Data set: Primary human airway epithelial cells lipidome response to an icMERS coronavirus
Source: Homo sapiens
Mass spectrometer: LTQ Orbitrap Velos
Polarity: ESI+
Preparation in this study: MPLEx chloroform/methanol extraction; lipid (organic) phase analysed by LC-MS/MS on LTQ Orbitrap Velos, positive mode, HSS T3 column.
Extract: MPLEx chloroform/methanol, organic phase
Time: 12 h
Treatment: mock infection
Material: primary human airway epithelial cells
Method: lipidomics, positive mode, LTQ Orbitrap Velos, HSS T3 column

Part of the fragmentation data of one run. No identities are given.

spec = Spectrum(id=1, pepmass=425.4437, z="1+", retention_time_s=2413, mass=[235.269,271.269,295.289,323.187,327.342,337.260,340.037,340.936,351.282,365.295,367.206,369.317,379.431,383.171,389.457,395.055,407.320,408.421], abundance=[68,58,80,93,54,76,147,92,61,319,144,148,63,80,58,79,1000,363])

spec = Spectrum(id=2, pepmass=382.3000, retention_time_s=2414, mass=[205.209,256.189,268.776,270.328,284.301,297.057,322.089,323.296,324.341,338.274,340.149,346.302,347.317,350.419,352.343,354.355,364.329,365.305], abundance=[34,49,34,110,340,59,150,155,44,40,45,81,39,87,84,169,1000,495])

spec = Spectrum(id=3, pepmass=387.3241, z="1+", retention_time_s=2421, mass=[173.129,201.091,202.069,203.084,219.055,247.156,255.166,285.178,302.940,327.068,329.225,331.245,334.381,351.272,352.339,369.265,370.355,387.329], abundance=[76,1000,18,16,84,24,34,15,20,23,37,25,47,21,126,184,737,552])

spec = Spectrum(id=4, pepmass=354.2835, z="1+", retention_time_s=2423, mass=[87.102,103.049,175.062,211.172,228.255,294.254,295.351,296.336,312.340,335.349,336.385,337.285,338.223], abundance=[10,1000,692,12,14,38,11,12,116,13,169,441,14])

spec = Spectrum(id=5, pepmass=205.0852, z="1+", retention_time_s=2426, mass=[104.114,105.049,135.119,143.187,145.046,149.129,149.872,160.955,163.105,164.116,177.147,187.097,188.031,188.838], abundance=[77,273,39,85,394,1000,92,231,197,220,61,425,165,97])

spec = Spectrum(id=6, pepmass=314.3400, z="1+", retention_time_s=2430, mass=[157.134,181.136,184.175,186.158,189.147,207.231,212.160,240.217,255.147,256.107,257.123,268.289,272.266,273.103,276.018,278.033,297.317,299.372], abundance=[63,69,137,56,76,70,51,134,74,59,169,133,221,244,94,68,1000,99])

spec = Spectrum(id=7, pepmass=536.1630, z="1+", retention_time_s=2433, mass=[149.044,167.055,221.084,223.063,225.042,239.094,281.050,283.029,297.082,299.061,326.965,341.017,344.976,355.069,359.027,415.035,503.106], abundance=[479,180,98,100,34,62,526,11,18,1000,28,66,202,22,146,425,28])

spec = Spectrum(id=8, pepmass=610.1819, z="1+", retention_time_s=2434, mass=[149.045,167.055,221.084,225.042,239.094,268.977,281.050,285.009,299.061,344.976,355.069,359.027,373.079,400.983,415.035,418.994,489.055], abundance=[160,64,246,20,150,13,122,294,218,60,1000,11,19,98,97,83,20])

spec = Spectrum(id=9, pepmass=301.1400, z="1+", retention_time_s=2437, mass=[162.120,171.059,181.172,201.991,205.191,212.943,215.186,227.037,239.197,241.235,242.270,244.830,254.309,255.318,269.234,282.718,284.293,292.359], abundance=[78,58,65,77,91,146,67,60,157,238,290,155,63,1000,54,179,134,171])

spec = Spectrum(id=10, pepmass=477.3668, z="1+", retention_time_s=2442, mass=[191.128,269.095,357.282,361.378,375.044,389.430,392.981,403.404,417.205,419.129,420.379,421.338,432.961,441.463,458.541,459.440,460.313,468.938], abundance=[44,52,89,51,41,43,54,75,93,53,49,88,49,61,48,1000,417,53])

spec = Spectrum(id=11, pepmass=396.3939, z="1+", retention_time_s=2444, mass=[196.960,206.961,242.277,298.122,311.363,312.254,324.400,334.171,335.881,336.738,339.093,340.366,350.399,353.183,360.274,361.113,378.465,379.347], abundance=[72,79,139,70,196,140,167,91,181,258,100,150,107,127,109,162,1000,844])

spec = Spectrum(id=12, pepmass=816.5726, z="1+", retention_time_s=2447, mass=[184.129,283.234,456.457,481.324,524.538,631.762,634.535,662.583,696.986,731.362,732.036,757.639,772.234,780.749,781.480,782.717,798.685,799.836], abundance=[54,48,36,37,36,1000,38,231,46,94,108,44,53,81,39,155,883,328])

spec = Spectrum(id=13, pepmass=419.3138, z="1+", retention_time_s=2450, mass=[71.103,85.107,113.127,127.114,141.119,149.056,167.045,261.250,275.110,275.959,289.112,293.180,294.135,307.297,363.366,383.428,401.283,402.238], abundance=[107,244,22,734,21,59,25,26,1000,19,27,420,11,11,12,12,71,12])

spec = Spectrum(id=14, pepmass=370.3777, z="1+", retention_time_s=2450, mass=[95.086,97.101,101.893,116.968,118.983,128.953,159.015,184.855,192.897,195.035,268.949,310.994,326.342,328.078,329.007,340.359,352.358,353.040], abundance=[15,18,14,242,17,22,25,15,28,1000,68,40,14,26,40,22,36,18])

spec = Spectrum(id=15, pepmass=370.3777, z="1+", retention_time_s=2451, mass=[128.111,195.098,227.257,284.992,293.079,295.075,310.771,314.323,325.364,326.732,328.242,329.021,335.346,340.261,341.333,342.363,352.281,353.148], abundance=[66,177,97,175,64,177,262,77,279,88,204,592,106,80,71,303,1000,871])

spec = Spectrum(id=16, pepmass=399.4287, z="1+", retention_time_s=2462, mass=[129.050,199.054,231.232,255.127,273.172,299.180,300.272,314.270,315.169,325.346,339.167,340.160,341.244,353.397,357.397,363.309,381.335,382.322], abundance=[34,140,27,172,49,1000,42,16,20,15,32,15,17,42,16,18,178,54])

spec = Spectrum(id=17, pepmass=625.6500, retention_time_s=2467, mass=[312.328,313.289,314.318,315.231,463.325,505.604,521.318,527.348,541.283,565.337,567.453,569.264,583.466,589.559,591.462,607.456,608.477,617.637], abundance=[447,1000,462,26,28,16,16,17,34,39,52,17,19,18,20,116,83,27])

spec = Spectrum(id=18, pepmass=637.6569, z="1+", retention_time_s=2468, mass=[221.131,312.358,355.821,430.393,517.228,552.199,553.321,561.216,577.342,578.237,579.427,580.511,581.415,582.339,602.133,606.562,619.669,629.041], abundance=[106,1000,96,92,153,334,162,135,308,105,143,107,733,121,98,81,534,311])

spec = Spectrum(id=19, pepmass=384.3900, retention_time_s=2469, mass=[103.034,128.051,175.032,271.283,298.983,300.190,311.284,323.323,324.294,325.112,326.330,334.300,337.306,339.753,340.771,349.133,366.344,367.356], abundance=[573,43,310,39,63,55,34,1000,124,48,61,33,428,94,45,104,636,358])

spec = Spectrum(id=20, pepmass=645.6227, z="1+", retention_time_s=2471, mass=[334.320,459.391,527.303,532.480,533.565,542.728,543.598,561.252,585.484,586.329,587.702,589.557,598.619,600.979,627.551,628.525,629.544,637.325], abundance=[1000,65,38,83,135,46,37,94,79,50,48,37,132,41,129,195,53,93])

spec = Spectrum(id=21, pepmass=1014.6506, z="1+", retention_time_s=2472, mass=[253.074,510.682,527.176,528.602,532.432,690.754,732.846,752.795,833.774,852.057,852.766,927.440,929.303,930.000,954.653,956.953,972.337,996.936], abundance=[28,161,61,1000,29,232,22,27,28,88,359,62,87,28,50,23,24,87])

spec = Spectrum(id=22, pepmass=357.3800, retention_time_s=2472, mass=[97.015,106.088,115.039,128.953,134.922,138.014,154.114,158.022,194.210,209.078,287.006,339.235,339.344], abundance=[62,82,142,124,67,71,64,60,60,130,236,96,1000])

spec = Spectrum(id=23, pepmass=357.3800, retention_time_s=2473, mass=[133.069,153.008,209.114,227.063,245.152,269.068,272.079,273.193,297.045,299.185,312.326,313.091,315.073,329.283,339.234,340.211,341.140,348.930], abundance=[50,51,61,65,179,60,57,55,114,45,374,54,93,53,1000,237,88,70])

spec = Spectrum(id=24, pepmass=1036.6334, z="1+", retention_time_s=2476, mass=[527.280,874.713,875.738], abundance=[53,1000,440])

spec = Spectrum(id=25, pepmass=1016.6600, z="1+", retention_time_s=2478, mass=[451.354,510.609,512.683,528.404,529.658,530.689,667.547,694.578,852.949,853.882,854.818,866.333,894.689,915.726,917.572,931.665,956.819,998.650], abundance=[186,362,191,566,419,569,252,320,211,227,1000,265,295,217,239,479,269,315])

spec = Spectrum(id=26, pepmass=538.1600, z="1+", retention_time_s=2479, mass=[149.044,150.043,151.041,167.055,281.050,282.051,283.047,299.061,300.062,301.058,322.913,344.975,345.976,346.973,360.838,361.025,417.033,419.851], abundance=[991,130,242,358,441,192,522,808,377,1000,192,156,116,468,149,148,196,375])

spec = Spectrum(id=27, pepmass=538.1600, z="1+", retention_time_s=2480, mass=[281.112,282.080,283.060,453.080,478.143,479.012,480.305,503.522,505.142,521.157], abundance=[77,58,127,18,19,10,13,12,332,1000])

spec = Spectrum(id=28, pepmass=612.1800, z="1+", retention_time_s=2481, mass=[149.044,221.084,223.080,239.094,281.050,283.048,285.009,286.008,287.005,299.060,300.061,301.058,355.069,356.069,357.066,402.982,417.033,420.992], abundance=[237,256,126,196,131,105,282,85,212,183,77,157,572,409,1000,108,130,118])

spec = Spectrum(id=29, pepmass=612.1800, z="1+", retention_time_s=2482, mass=[221.058,222.097,223.092,281.125,283.106,354.172,355.068,356.103,357.075,373.133,479.896,488.530,527.124,554.882,579.254,593.473,594.602,595.463], abundance=[36,24,28,43,62,21,583,356,1000,56,20,30,32,23,70,32,133,125])

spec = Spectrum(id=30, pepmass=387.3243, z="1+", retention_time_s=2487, mass=[173.037,177.160,183.147,201.071,201.957,203.099,219.124,243.248,299.197,302.976,313.199,329.301,331.230,341.252,343.293,369.247,370.223,387.326], abundance=[71,14,16,1000,25,31,81,36,21,13,13,31,58,15,16,238,39,623])

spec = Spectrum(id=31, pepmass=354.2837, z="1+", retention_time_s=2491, mass=[103.074,119.139,163.185,175.125,267.147,270.297,284.212,294.294,296.317,324.367,336.349,337.287], abundance=[1000,13,12,697,22,22,24,12,25,13,191,443])

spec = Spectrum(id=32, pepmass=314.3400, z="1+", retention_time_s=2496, mass=[256.226,296.336,297.257], abundance=[21,1000,62])

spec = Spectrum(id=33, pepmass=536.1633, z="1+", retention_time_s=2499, mass=[149.044,167.055,221.084,223.063,225.042,239.094,252.268,264.268,281.050,297.082,299.061,326.964,341.017,344.975,355.068,359.027,415.035,503.105], abundance=[487,189,90,96,31,67,15,35,560,18,1000,27,69,204,23,161,441,27])

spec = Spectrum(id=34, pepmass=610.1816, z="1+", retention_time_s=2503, mass=[91.057,149.044,167.055,221.084,225.042,239.094,266.998,268.978,281.050,285.009,299.061,339.038,344.975,355.069,359.028,400.983,415.034,418.994], abundance=[27,418,180,493,89,334,40,57,259,1000,470,18,152,984,28,206,67,194])

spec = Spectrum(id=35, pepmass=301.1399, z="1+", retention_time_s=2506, mass=[127.078,157.153,162.935,164.806,173.213,192.180,211.192,219.128,227.264,231.206,240.290,241.220,242.217,270.309,274.235,282.311,283.216,284.172], abundance=[138,86,303,91,113,95,193,183,305,90,634,678,153,176,113,86,1000,288])

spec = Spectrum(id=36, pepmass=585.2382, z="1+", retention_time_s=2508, mass=[211.141,340.063,371.251,372.322,441.538,445.541,472.404,473.521,500.276,525.099,526.427,527.380,541.434,566.385,567.603,568.286,569.293,576.062], abundance=[263,148,40,10,12,15,11,11,19,24,12,25,10,54,272,1000,17,13])

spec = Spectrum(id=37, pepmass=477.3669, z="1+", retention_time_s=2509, mass=[183.232,207.242,279.260,357.229,370.658,377.252,392.270,393.253,403.344,417.195,418.318,419.390,421.405,433.410,445.542,447.390,459.397,460.402], abundance=[58,51,49,98,59,53,108,148,82,159,124,169,114,79,67,51,1000,628])

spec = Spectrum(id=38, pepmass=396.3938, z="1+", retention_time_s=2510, mass=[111.083,140.177,267.189,268.305,283.298,310.960,312.070,337.352,340.397,350.397,351.251,352.403,360.391,363.443,366.419,368.416,378.342,379.367], abundance=[97,91,78,224,76,98,178,158,91,126,85,77,231,141,101,157,1000,596])

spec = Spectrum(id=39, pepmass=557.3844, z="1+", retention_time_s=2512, mass=[265.232,417.197,437.150,472.196,474.212,494.409,497.427,498.246,499.427,501.388,504.576,513.356,522.428,538.615,539.485,540.446,548.397,549.190], abundance=[113,132,191,249,125,335,322,156,455,171,117,123,236,210,1000,559,132,299])

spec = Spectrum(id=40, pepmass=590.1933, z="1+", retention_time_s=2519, mass=[280.154,347.377,395.365,469.364,489.421,505.096,529.442,530.376,531.717,532.484,533.254,546.457,553.753,554.603,555.391,571.495,572.498,573.471], abundance=[150,28,35,28,45,153,77,188,62,69,35,39,49,47,55,118,261,1000])

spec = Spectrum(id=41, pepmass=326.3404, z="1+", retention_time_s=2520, mass=[97.115,132.136,169.215,229.994,241.070,251.000,266.282,267.025,268.147,281.241,283.213,284.209,285.155,298.334,304.284,308.280,309.096,317.337], abundance=[80,116,86,72,118,144,118,116,60,66,60,636,105,216,72,1000,250,82])

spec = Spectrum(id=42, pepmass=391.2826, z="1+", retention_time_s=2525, mass=[71.077,113.064,148.964,166.957,251.109,261.145,277.754,279.119,279.852,333.162,373.433], abundance=[129,314,906,199,25,167,20,1000,22,11,60])

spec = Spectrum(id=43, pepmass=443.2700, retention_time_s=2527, mass=[316.160,324.323,331.144,358.148,385.176,387.207,443.268], abundance=[9,7,21,8,8,210,1000])

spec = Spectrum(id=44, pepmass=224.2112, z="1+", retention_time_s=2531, mass=[110.048,113.107,124.069,125.134,126.124,127.133,138.102,139.017,141.052,152.088,153.052,164.129,166.142,167.141,178.056,181.145,182.156,206.228], abundance=[350,61,1000,104,26,53,753,48,134,965,93,69,58,312,64,68,90,83])

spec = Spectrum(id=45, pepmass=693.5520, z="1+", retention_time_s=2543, mass=[166.137,183.998,437.341,438.513,505.654,591.342,595.339,607.884,609.406,629.271,633.215,634.221,635.262,657.672,675.664,676.631], abundance=[14,1000,29,14,13,11,11,10,20,10,62,19,23,26,103,28])

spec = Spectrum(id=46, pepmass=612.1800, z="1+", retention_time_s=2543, mass=[149.044,167.055,221.084,222.084,223.079,239.094,281.050,285.009,286.008,287.006,299.061,301.058,355.069,356.069,357.066,402.981,417.033,420.991], abundance=[214,83,323,89,127,175,144,206,103,188,182,154,652,411,1000,112,132,132])

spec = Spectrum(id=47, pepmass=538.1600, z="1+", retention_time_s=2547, mass=[149.045,151.041,167.055,221.084,223.064,281.050,282.051,283.048,299.061,300.062,301.058,322.914,346.973,361.025,416.036,417.034,419.852,478.865], abundance=[786,201,258,114,143,462,202,475,866,391,1000,132,318,204,108,746,318,297])

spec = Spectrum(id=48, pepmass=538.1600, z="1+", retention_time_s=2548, mass=[281.000,282.035,283.004,453.125,477.693,478.768,480.492,504.032,505.128,521.143], abundance=[64,36,107,13,20,20,15,14,317,1000])

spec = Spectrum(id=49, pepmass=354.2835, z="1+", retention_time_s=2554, mass=[103.063,174.092,175.063,175.792,266.953,270.039,294.160,295.178,319.225,322.294,324.324,337.246,337.939], abundance=[1000,12,667,11,69,13,13,11,12,11,11,379,21])

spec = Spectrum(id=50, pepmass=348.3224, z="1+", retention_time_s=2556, mass=[109.048,166.090,169.020,230.250,235.894,252.090,263.009,284.946,288.133,289.018,290.044,299.898,304.131,312.345,313.210,329.135,330.281,331.198], abundance=[54,64,64,109,58,69,209,118,313,64,106,54,61,63,126,55,879,1000])

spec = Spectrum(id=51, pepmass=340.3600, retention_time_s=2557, mass=[150.176,167.802,191.145,211.196,242.288,280.262,281.339,282.272,284.290,285.151,296.363,297.324,298.213,304.186,305.254,322.198,323.354,325.061], abundance=[37,30,35,31,58,366,67,72,1000,40,303,57,57,74,184,236,547,32])

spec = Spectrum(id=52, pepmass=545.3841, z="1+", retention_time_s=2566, mass=[361.152,413.122,447.711,451.465,457.370,459.542,460.184,485.314,486.336,487.508,488.402,489.420,498.684,503.515,509.569,513.528,527.488,528.465], abundance=[97,143,123,114,144,152,303,573,187,167,108,304,125,138,102,95,1000,392])

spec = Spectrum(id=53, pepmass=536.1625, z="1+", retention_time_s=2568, mass=[149.045,167.055,221.084,223.063,225.043,239.094,281.050,283.029,297.082,299.061,326.964,341.017,344.976,355.070,359.027,415.035,503.106], abundance=[483,190,101,98,38,67,554,12,15,1000,23,69,208,23,152,457,30])

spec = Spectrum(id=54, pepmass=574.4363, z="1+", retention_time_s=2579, mass=[237.226,300.855,419.475,461.412,487.434,489.172,490.264,514.211,516.430,517.163,530.523,531.949,538.451,539.448,556.449,557.432,565.363,566.129], abundance=[115,125,200,192,661,468,259,239,171,129,172,111,209,170,1000,525,141,122])

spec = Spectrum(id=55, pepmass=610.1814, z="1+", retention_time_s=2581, mass=[149.044,167.055,221.084,225.042,239.094,268.977,281.050,285.009,299.061,339.037,344.975,355.069,371.099,373.079,400.983,415.035,418.994,489.055], abundance=[154,65,260,30,162,13,121,290,221,10,48,1000,10,19,96,96,77,19])

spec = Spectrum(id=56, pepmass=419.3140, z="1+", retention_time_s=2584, mass=[85.098,127.097,149.010,275.092,275.872,293.170,401.363], abundance=[96,358,207,1000,18,157,20])

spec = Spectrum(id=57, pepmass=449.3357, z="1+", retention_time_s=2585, mass=[211.237,227.186,249.244,309.314,361.360,364.027,365.157,386.925,389.226,390.133,391.284,393.364,405.340,407.464,413.389,431.348,432.245,433.224], abundance=[38,56,37,46,45,106,36,58,90,60,91,68,45,47,87,1000,106,230])

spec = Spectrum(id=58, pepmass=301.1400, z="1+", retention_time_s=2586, mass=[95.109,137.062,162.806,165.196,171.155,183.152,201.253,205.114,205.768,218.017,219.221,223.274,241.187,245.228,253.284,259.195,282.720,284.292], abundance=[226,228,299,278,447,209,336,306,590,241,175,224,1000,430,583,792,911,601])

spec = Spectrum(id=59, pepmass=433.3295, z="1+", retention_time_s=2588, mass=[85.063,127.078,141.092,167.057,275.253,289.267,293.234,307.225,321.033,322.937,345.039,373.262,375.342,376.304,377.414,397.427,415.329,416.261], abundance=[569,776,634,102,879,860,1000,747,689,286,112,140,141,95,220,106,797,447])

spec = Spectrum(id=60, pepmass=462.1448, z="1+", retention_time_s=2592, mass=[301.205,377.180,402.201,403.307,404.294,405.100,417.693,419.400,427.363,443.434,444.431,445.200,446.018,453.480,454.086], abundance=[13,31,13,12,17,20,15,14,11,41,108,1000,27,12,12])
